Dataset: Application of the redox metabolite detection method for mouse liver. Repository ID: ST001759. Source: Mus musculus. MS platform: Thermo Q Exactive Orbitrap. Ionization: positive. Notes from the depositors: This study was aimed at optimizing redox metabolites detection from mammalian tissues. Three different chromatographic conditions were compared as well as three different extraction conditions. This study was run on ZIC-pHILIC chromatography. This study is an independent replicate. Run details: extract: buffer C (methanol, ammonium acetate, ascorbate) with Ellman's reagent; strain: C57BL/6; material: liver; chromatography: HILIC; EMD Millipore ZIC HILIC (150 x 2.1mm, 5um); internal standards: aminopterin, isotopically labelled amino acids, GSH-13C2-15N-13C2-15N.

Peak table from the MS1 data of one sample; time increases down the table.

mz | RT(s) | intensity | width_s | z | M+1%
213.016 | 606 | 2.6e5 | 13 | - | -
671.061 | 606 | 2.1e5 | 11 | - | -
649.079 | 606 | 2.0e5 | 13 | - | -
752.072 | 606 | 1.3e5 | 12 | - | -
572.488 | 606 | 1.1e5 | 77 | - | -
370.101 | 606 | 1.0e5 | 13 | - | -
187.080 | 606 | 5.3e4 | 11 | - | -
559.095 | 606 | 4.4e4 | 17 | - | -
457.169 | 606 | 4.3e4 | 13 | - | -
449.367 | 606 | 3.9e4 | 66 | - | -
170.129 | 606 | 2.7e4 | 9 | - | -
405.009 | 609 | 2.7e5 | 13 | - | -
422.036 | 609 | 2.2e5 | 15 | - | -
188.055 | 609 | 1.6e5 | 11 | - | -
196.073 | 609 | 1.4e5 | 15 | - | -
192.050 | 609 | 1.1e5 | 21 | - | -
342.069 | 609 | 1.1e5 | 13 | - | -
625.115 | 609 | 1.1e5 | 13 | - | -
210.061 | 609 | 1.0e5 | 20 | - | -
168.066 | 609 | 1.0e5 | 15 | - | -
932.125 | 609 | 9.2e4 | 13 | - | -
388.181 | 609 | 9.2e4 | 15 | - | -
954.105 | 609 | 8.4e4 | 11 | - | -
325.113 | 609 | 8.0e4 | 34 | - | -
376.145 | 609 | 7.6e4 | 15 | - | -
142.050 | 609 | 6.7e4 | 13 | - | -
448.291 | 609 | 5.3e4 | 109 | - | -
294.227 | 609 | 4.8e4 | 129 | - | -
308.090 | 609 | 4.8e4 | 17 | - | -
465.377 | 609 | 3.6e4 | 31 | - | -
209.154 | 609 | 3.3e4 | 39 | - | -
178.123 | 609 | 2.9e4 | 13 | - | -
82.014 | 609 | 2.5e4 | 9 | - | -
126.055 | 611 | 8.4e4 | 55 | - | -
174.040 | 611 | 3.8e4 | 13 | - | -
115.112 | 611 | 3.4e4 | 20 | - | -
143.040 | 611 | 3.0e4 | 22 | - | -
653.146 | 611 | 3.0e4 | 9 | - | -
200.165 | 611 | 2.6e4 | 15 | - | -
511.097 | 613 | 1.7e5 | 13 | - | -
652.053 | 613 | 1.4e5 | 15 | - | -
369.007 | 613 | 9.7e4 | 15 | - | -
112.051 | 613 | 8.7e4 | 15 | - | -
381.100 | 613 | 8.2e4 | 20 | - | -
182.058 | 613 | 7.5e4 | 13 | - | -
273.119 | 613 | 6.5e4 | 9 | - | -
280.103 | 613 | 6.2e4 | 13 | - | -
394.128 | 613 | 5.5e4 | 13 | - | -
646.038 | 613 | 5.3e4 | 13 | - | -
358.980 | 613 | 4.9e4 | 17 | - | -
324.059 | 613 | 4.7e4 | 11 | - | -
615.153 | 613 | 3.6e4 | 9 | - | -
340.028 | 613 | 3.5e4 | 9 | - | -
102.091 | 613 | 3.3e4 | 15 | - | -
177.055 | 613 | 3.3e4 | 15 | - | -
252.123 | 613 | 2.9e4 | 9 | - | -
217.107 | 613 | 2.9e4 | 13 | - | -
172.072 | 615 | 1.6e5 | 17 | - | -
260.053 | 615 | 1.3e5 | 13 | - | -
227.065 | 615 | 6.7e4 | 22 | - | -
214.969 | 615 | 4.9e4 | 11 | - | -
620.100 | 615 | 4.7e4 | 11 | - | -
282.035 | 615 | 4.4e4 | 9 | - | -
417.040 | 615 | 3.6e4 | 46 | - | -
472.001 | 615 | 3.6e4 | 11 | - | -
235.056 | 615 | 3.6e4 | 11 | - | -
183.102 | 615 | 3.1e4 | 9 | - | -
250.188 | 615 | 2.5e4 | 11 | - | -
191.066 | 617 | 1.7e5 | 17 | - | -
255.009 | 617 | 1.3e5 | 20 | - | -
251.034 | 617 | 4.4e4 | 22 | - | -
332.156 | 617 | 4.4e4 | 11 | - | -
248.160 | 617 | 4.2e4 | 13 | - | -
381.079 | 617 | 4.0e4 | 24 | - | -
415.211 | 617 | 3.7e4 | 24 | - | -
128.071 | 617 | 3.2e4 | 13 | - | -
327.078 | 617 | 3.2e4 | 26 | - | -
142.086 | 617 | 2.6e4 | 11 | - | -
97.076 | 617 | 2.5e4 | 9 | - | -
262.103 | 620 | 1.8e5 | 28 | - | -
139.018 | 620 | 1.6e5 | 64 | - | -
439.142 | 620 | 1.4e5 | 15 | - | -
213.048 | 620 | 7.7e4 | 15 | - | -
156.987 | 620 | 7.0e4 | 18 | - | -
236.998 | 620 | 6.1e4 | 20 | - | -
210.197 | 620 | 5.6e4 | 114 | - | -
261.144 | 620 | 4.9e4 | 11 | - | -
157.080 | 620 | 4.6e4 | 33 | - | -
284.085 | 620 | 4.1e4 | 13 | - | -
159.138 | 620 | 4.1e4 | 57 | - | -
158.056 | 620 | 4.1e4 | 17 | - | -
166.086 | 620 | 3.3e4 | 11 | - | -
154.098 | 620 | 2.5e4 | 20 | - | -
187.071 | 622 | 8.8e4 | 15 | - | -
231.026 | 622 | 4.6e4 | 15 | - | -
153.091 | 622 | 3.7e4 | 53 | - | -
144.987 | 622 | 3.7e4 | 13 | - | -
143.107 | 622 | 3.4e4 | 9 | - | -
387.010 | 622 | 3.4e4 | 11 | - | -
139.112 | 622 | 3.1e4 | 11 | - | -
126.066 | 622 | 2.9e4 | 11 | - | -
186.149 | 622 | 2.8e4 | 9 | - | -
230.140 | 622 | 2.8e4 | 28 | - | -
393.018 | 624 | 1.7e5 | 11 | - | -
275.171 | 624 | 1.5e5 | 13 | - | -
697.101 | 624 | 6.6e4 | 11 | - | -
364.121 | 624 | 6.2e4 | 13 | - | -
719.083 | 624 | 5.0e4 | 9 | - | -
427.032 | 624 | 4.2e4 | 9 | - | -
303.177 | 624 | 4.0e4 | 9 | - | -
868.137 | 624 | 3.1e4 | 9 | - | -
145.170 | 624 | 2.9e4 | 15 | - | -
233.067 | 624 | 2.9e4 | 11 | - | -
460.269 | 624 | 2.8e4 | 13 | - | -
299.121 | 626 | 1.1e5 | 11 | - | -
235.092 | 626 | 1.1e5 | 22 | - | -
354.139 | 626 | 1.0e5 | 33 | - | -
128.954 | 626 | 8.3e4 | 13 | - | -
234.077 | 626 | 7.9e4 | 22 | - | -
176.165 | 626 | 6.4e4 | 20 | - | -
239.014 | 626 | 6.4e4 | 11 | - | -
274.990 | 626 | 4.3e4 | 13 | - | -
394.353 | 626 | 3.3e4 | 26 | - | -
256.263 | 626 | 3.1e4 | 18 | - | -
90.091 | 626 | 3.1e4 | 26 | - | -
340.394 | 626 | 3.0e4 | 9 | - | -
117.139 | 626 | 2.9e4 | 9 | - | -
82.014 | 626 | 2.9e4 | 11 | - | -
159.149 | 626 | 2.9e4 | 13 | - | -
123.117 | 626 | 2.8e4 | 28 | - | -
178.123 | 626 | 2.8e4 | 9 | - | -
252.123 | 626 | 2.7e4 | 11 | - | -
336.311 | 626 | 2.7e4 | 9 | - | -
251.047 | 626 | 2.5e4 | 13 | - | -
232.140 | 628 | 2.3e5 | 18 | - | -
262.151 | 628 | 1.7e5 | 11 | - | -
292.114 | 628 | 7.8e4 | 15 | - | -
204.134 | 628 | 6.7e4 | 11 | - | -
490.074 | 628 | 6.5e4 | 11 | - | -
475.095 | 630 | 1.1e5 | 20 | - | -
164.930 | 630 | 6.5e4 | 24 | - | -
217.082 | 630 | 5.1e4 | 9 | - | -
182.165 | 630 | 4.1e4 | 15 | - | -
168.123 | 630 | 3.2e4 | 46 | - | -
164.008 | 633 | 2.4e5 | 15 | - | -
185.990 | 633 | 1.0e5 | 15 | - | -
221.077 | 633 | 7.3e4 | 13 | - | -
283.045 | 633 | 5.9e4 | 9 | - | -
667.122 | 633 | 5.8e4 | 13 | - | -
403.305 | 633 | 5.0e4 | 31 | - | -
305.027 | 633 | 4.6e4 | 9 | - | -
806.569 | 633 | 4.1e4 | 22 | - | -
150.027 | 633 | 4.0e4 | 13 | - | -
241.155 | 633 | 3.8e4 | 13 | - | -
759.571 | 633 | 3.7e4 | 20 | - | -
220.004 | 633 | 3.7e4 | 9 | - | -
312.167 | 633 | 3.6e4 | 22 | - | -
172.097 | 633 | 3.5e4 | 13 | - | -
361.366 | 633 | 3.3e4 | 11 | - | -
165.114 | 633 | 3.1e4 | 18 | - | -
115.075 | 633 | 3.1e4 | 20 | - | -
498.123 | 633 | 2.8e4 | 11 | - | -
139.075 | 633 | 2.8e4 | 11 | - | -
173.165 | 633 | 2.7e4 | 13 | - | -
220.178 | 633 | 2.5e4 | 22 | - | -
414.006 | 635 | 6.3e4 | 9 | - | -
176.962 | 635 | 6.0e4 | 24 | - | -
283.967 | 635 | 5.9e4 | 11 | - | -
120.966 | 635 | 4.4e4 | 15 | - | -
473.904 | 635 | 4.0e4 | 9 | - | -
234.144 | 635 | 3.9e4 | 15 | - | -
195.968 | 635 | 3.9e4 | 11 | - | -
401.918 | 635 | 3.9e4 | 9 | - | -
139.112 | 635 | 3.4e4 | 18 | - | -
179.064 | 635 | 3.3e4 | 22 | - | -
465.078 | 635 | 3.3e4 | 9 | - | -
127.087 | 635 | 3.2e4 | 26 | - | -
346.041 | 637 | 1.5e5 | 28 | - | -
145.050 | 637 | 1.0e5 | 18 | - | -
402.056 | 637 | 9.0e4 | 13 | - | -
430.862 | 637 | 8.9e4 | 13 | - | -
260.053 | 637 | 7.5e4 | 18 | - | -
112.051 | 637 | 7.4e4 | 31 | - | -
424.038 | 637 | 5.7e4 | 9 | - | -
297.916 | 637 | 3.5e4 | 20 | - | -
300.983 | 637 | 3.5e4 | 15 | - | -
421.321 | 637 | 3.4e4 | 26 | - | -
263.124 | 639 | 1.6e5 | 15 | - | -
402.160 | 639 | 1.4e5 | 13 | - | -
380.858 | 639 | 8.8e4 | 15 | - | -
373.911 | 639 | 7.5e4 | 18 | - | -
452.844 | 639 | 6.9e4 | 15 | - | -
278.063 | 639 | 6.2e4 | 20 | - | -
268.103 | 639 | 6.0e4 | 31 | - | -
436.866 | 639 | 4.4e4 | 13 | - | -
414.884 | 639 | 4.3e4 | 11 | - | -
338.076 | 639 | 4.3e4 | 11 | - | -
177.958 | 639 | 4.2e4 | 15 | - | -
350.895 | 639 | 3.9e4 | 11 | - | -
248.088 | 639 | 3.6e4 | 13 | - | -
354.867 | 639 | 3.5e4 | 15 | - | -
332.885 | 639 | 3.5e4 | 13 | - | -
186.185 | 639 | 3.1e4 | 20 | - | -
516.920 | 639 | 3.0e4 | 9 | - | -
424.959 | 639 | 2.9e4 | 11 | - | -
109.029 | 641 | 1.6e5 | 15 | - | -
262.907 | 641 | 1.3e5 | 20 | - | -
306.095 | 641 | 1.3e5 | 15 | - | -
218.984 | 641 | 1.2e5 | 26 | - | -
305.001 | 641 | 1.1e5 | 20 | - | -
357.055 | 641 | 1.1e5 | 13 | - | -
207.005 | 641 | 6.5e4 | 11 | - | -
263.053 | 641 | 6.4e4 | 11 | - | -
316.961 | 641 | 6.2e4 | 13 | - | -
203.007 | 641 | 6.2e4 | 33 | - | -
402.978 | 641 | 6.1e4 | 18 | - | -
395.058 | 641 | 5.5e4 | 15 | - | -
494.938 | 641 | 5.0e4 | 11 | - | -
357.934 | 641 | 4.9e4 | 15 | - | -
275.934 | 641 | 4.5e4 | 15 | - | -
300.891 | 641 | 4.3e4 | 26 | - | -
298.993 | 641 | 4.1e4 | 20 | - | -
293.945 | 641 | 2.8e4 | 11 | - | -
240.925 | 641 | 2.6e4 | 9 | - | -
220.182 | 641 | 2.4e4 | 9 | - | -
631.149 | 644 | 2.3e5 | 15 | 1 | 24
653.131 | 644 | 6.3e4 | 13 | - | -
225.016 | 644 | 5.6e4 | 20 | - | -
335.135 | 644 | 5.2e4 | 18 | - | -
760.582 | 644 | 3.8e4 | 35 | - | -
684.202 | 644 | 3.7e4 | 37 | - | -
120.066 | 644 | 3.2e4 | 28 | - | -
166.086 | 644 | 3.1e4 | 22 | - | -
382.865 | 644 | 2.9e4 | 15 | - | -
522.203 | 646 | 2.2e5 | 26 | 1 | 28
276.155 | 646 | 1.6e5 | 18 | - | -
208.118 | 646 | 8.2e4 | 9 | - | -
353.121 | 646 | 5.5e4 | 186 | - | -
330.079 | 646 | 4.5e4 | 13 | - | -
312.167 | 646 | 3.3e4 | 18 | - | -
107.070 | 646 | 3.0e4 | 13 | - | -
600.519 | 646 | 2.7e4 | 26 | - | -
496.340 | 646 | 2.7e4 | 11 | - | -
223.075 | 648 | 2.8e5 | 15 | 1 | 10
261.037 | 648 | 2.0e5 | 22 | - | -
290.134 | 648 | 1.6e5 | 15 | - | -
372.951 | 648 | 5.7e4 | 20 | - | -
144.102 | 648 | 4.9e4 | 28 | - | -
464.912 | 648 | 4.6e4 | 20 | - | -
251.047 | 648 | 3.5e4 | 9 | - | -
226.159 | 648 | 3.5e4 | 31 | - | -
527.159 | 650 | 2.1e5 | 26 | 1 | 21
335.011 | 650 | 8.5e4 | 15 | - | -
432.988 | 650 | 6.6e4 | 13 | - | -
338.144 | 650 | 4.8e4 | 37 | - | -
191.010 | 650 | 4.3e4 | 9 | - | -
360.140 | 650 | 4.0e4 | 11 | - | -
250.188 | 650 | 3.8e4 | 37 | - | -
252.123 | 650 | 3.7e4 | 22 | - | -
236.029 | 650 | 3.5e4 | 11 | - | -
294.122 | 650 | 3.3e4 | 20 | - | -
305.269 | 650 | 2.9e4 | 9 | - | -
233.149 | 652 | 2.9e5 | 11 | - | -
252.992 | 652 | 2.2e5 | 22 | - | -
389.132 | 652 | 2.1e5 | 13 | - | -
140.995 | 652 | 1.6e5 | 15 | - | -
181.008 | 652 | 1.3e5 | 28 | - | -
214.048 | 652 | 1.3e5 | 18 | - | -
336.105 | 652 | 1.3e5 | 15 | - | -
205.082 | 652 | 1.1e5 | 15 | - | -
255.026 | 652 | 1.1e5 | 11 | - | -
139.039 | 652 | 9.8e4 | 15 | - | -
231.011 | 652 | 8.3e4 | 15 | - | -
290.063 | 652 | 7.8e4 | 15 | - | -
469.050 | 652 | 7.7e4 | 13 | - | -
325.113 | 652 | 7.6e4 | 28 | - | -
291.047 | 652 | 5.0e4 | 13 | - | -
308.091 | 652 | 5.0e4 | 39 | - | -
97.028 | 652 | 4.3e4 | 22 | - | -
391.007 | 652 | 4.1e4 | 9 | - | -
216.018 | 652 | 4.1e4 | 15 | - | -
442.930 | 652 | 4.0e4 | 18 | - | -
279.118 | 652 | 4.0e4 | 11 | - | -
437.345 | 652 | 3.8e4 | 22 | - | -
177.055 | 652 | 3.8e4 | 50 | - | -
664.462 | 652 | 3.5e4 | 28 | - | -
487.166 | 652 | 3.3e4 | 13 | - | -
143.107 | 652 | 3.3e4 | 9 | - | -
327.078 | 652 | 3.2e4 | 15 | - | -
165.114 | 652 | 3.2e4 | 15 | - | -
174.992 | 652 | 3.2e4 | 50 | - | -
178.036 | 652 | 3.2e4 | 26 | - | -
240.096 | 652 | 2.8e4 | 22 | - | -
372.066 | 652 | 2.8e4 | 9 | - | -
460.269 | 652 | 2.5e4 | 13 | - | -
284.197 | 655 | 1.5e5 | 117 | - | -
303.047 | 655 | 1.2e5 | 15 | - | -
266.069 | 655 | 5.9e4 | 11 | - | -
241.154 | 655 | 4.0e4 | 18 | - | -
491.090 | 655 | 3.9e4 | 9 | - | -
127.087 | 655 | 3.6e4 | 11 | - | -
209.154 | 655 | 3.5e4 | 24 | - | -
277.139 | 655 | 3.3e4 | 9 | - | -
139.112 | 655 | 3.0e4 | 17 | - | -
255.101 | 657 | 6.3e4 | 13 | - | -
285.121 | 657 | 5.5e4 | 20 | - | -
343.040 | 657 | 5.1e4 | 15 | - | -
526.431 | 657 | 3.9e4 | 26 | - | -
654.061 | 659 | 2.3e5 | 13 | 1 | 20
611.026 | 659 | 2.2e5 | 15 | 1 | 22
426.991 | 659 | 1.5e5 | 15 | - | -
339.264 | 659 | 1.2e5 | 120 | - | -
567.062 | 659 | 1.2e5 | 13 | - | -
291.155 | 659 | 9.4e4 | 15 | - | -
529.971 | 659 | 9.2e4 | 22 | - | -
809.011 | 659 | 6.0e4 | 9 | - | -
702.986 | 659 | 5.3e4 | 9 | - | -
368.063 | 659 | 4.6e4 | 22 | - | -
612.120 | 659 | 4.0e4 | 9 | - | -
183.102 | 659 | 3.2e4 | 9 | - | -
158.118 | 659 | 2.8e4 | 11 | - | -
253.118 | 661 | 1.6e5 | 11 | - | -
97.029 | 661 | 7.1e4 | 13 | - | -
304.161 | 661 | 6.1e4 | 15 | - | -
570.998 | 661 | 5.9e4 | 17 | - | -
444.332 | 661 | 4.3e4 | 20 | - | -
334.124 | 661 | 4.0e4 | 18 | - | -
74.060 | 661 | 3.8e4 | 9 | - | -
409.183 | 661 | 3.7e4 | 31 | - | -
605.012 | 661 | 3.5e4 | 9 | - | -
232.170 | 661 | 3.4e4 | 31 | - | -
177.113 | 661 | 3.1e4 | 11 | - | -
611.184 | 661 | 3.1e4 | 13 | - | -
200.165 | 661 | 2.5e4 | 9 | - | -
191.066 | 663 | 1.2e5 | 15 | - | -
305.145 | 663 | 6.7e4 | 24 | - | -
236.077 | 663 | 4.5e4 | 11 | - | -
930.119 | 663 | 4.1e4 | 11 | - | -
156.138 | 663 | 3.5e4 | 35 | - | -
177.958 | 663 | 2.7e4 | 11 | - | -
217.107 | 663 | 2.6e4 | 22 | - | -
204.123 | 665 | 1.7e5 | 13 | - | -
276.119 | 665 | 9.5e4 | 13 | - | -
319.150 | 665 | 8.4e4 | 9 | - | -
310.113 | 665 | 8.1e4 | 13 | - | -
230.096 | 665 | 7.3e4 | 11 | - | -
310.132 | 665 | 7.3e4 | 9 | - | -
104.102 | 665 | 7.0e4 | 15 | - | -
126.022 | 665 | 6.0e4 | 20 | - | -
343.143 | 665 | 5.9e4 | 15 | - | -
252.108 | 665 | 5.6e4 | 11 | - | -
154.098 | 665 | 4.1e4 | 15 | - | -
141.066 | 665 | 3.5e4 | 24 | - | -
191.129 | 665 | 3.2e4 | 31 | - | -
402.021 | 668 | 6.8e4 | 15 | - | -
319.113 | 668 | 6.6e4 | 15 | - | -
443.038 | 668 | 6.1e4 | 15 | - | -
414.006 | 668 | 4.8e4 | 13 | - | -
499.989 | 668 | 4.3e4 | 11 | - | -
347.167 | 668 | 4.2e4 | 11 | - | -
538.083 | 668 | 4.2e4 | 13 | - | -
152.118 | 668 | 3.7e4 | 17 | - | -
262.907 | 668 | 3.4e4 | 11 | - | -
125.096 | 668 | 3.2e4 | 11 | - | -
727.123 | 670 | 2.6e5 | 13 | 1 | 25
408.029 | 670 | 1.4e5 | 15 | - | -
442.043 | 670 | 9.4e4 | 15 | - | -
749.104 | 670 | 8.2e4 | 11 | - | -
506.007 | 670 | 6.9e4 | 15 | - | -
151.112 | 670 | 4.4e4 | 77 | - | -
233.175 | 670 | 4.3e4 | 44 | - | -
107.070 | 670 | 3.7e4 | 24 | - | -
169.122 | 670 | 3.6e4 | 55 | - | -
464.025 | 670 | 3.5e4 | 13 | - | -
84.044 | 670 | 3.5e4 | 11 | - | -
229.236 | 670 | 3.1e4 | 39 | - | -
206.067 | 670 | 2.9e4 | 26 | - | -
496.340 | 670 | 2.9e4 | 11 | - | -
624.095 | 672 | 1.1e5 | 11 | - | -
385.084 | 672 | 5.3e4 | 15 | - | -
668.060 | 672 | 5.1e4 | 9 | - | -
463.147 | 672 | 4.0e4 | 37 | - | -
104.078 | 672 | 4.0e4 | 9 | - | -
117.102 | 672 | 3.2e4 | 20 | - | -
250.188 | 672 | 3.1e4 | 13 | - | -
173.154 | 672 | 2.7e4 | 24 | - | -
372.545 | 674 | 2.3e5 | 15 | 2 | 31
646.077 | 674 | 1.4e5 | 11 | - | -
766.064 | 674 | 1.3e5 | 13 | - | -
561.082 | 674 | 1.2e5 | 31 | - | -
758.568 | 674 | 1.2e5 | 11 | 1 | 36
124.059 | 674 | 8.3e4 | 44 | - | -
375.114 | 674 | 7.1e4 | 13 | - | -
104.112 | 674 | 5.7e4 | 13 | - | -
806.569 | 674 | 5.7e4 | 11 | - | -
760.583 | 674 | 5.6e4 | 13 | - | -
271.105 | 674 | 5.4e4 | 13 | - | -
104.135 | 674 | 5.4e4 | 20 | - | -
140.995 | 674 | 4.9e4 | 15 | - | -
109.028 | 674 | 4.2e4 | 9 | - | -
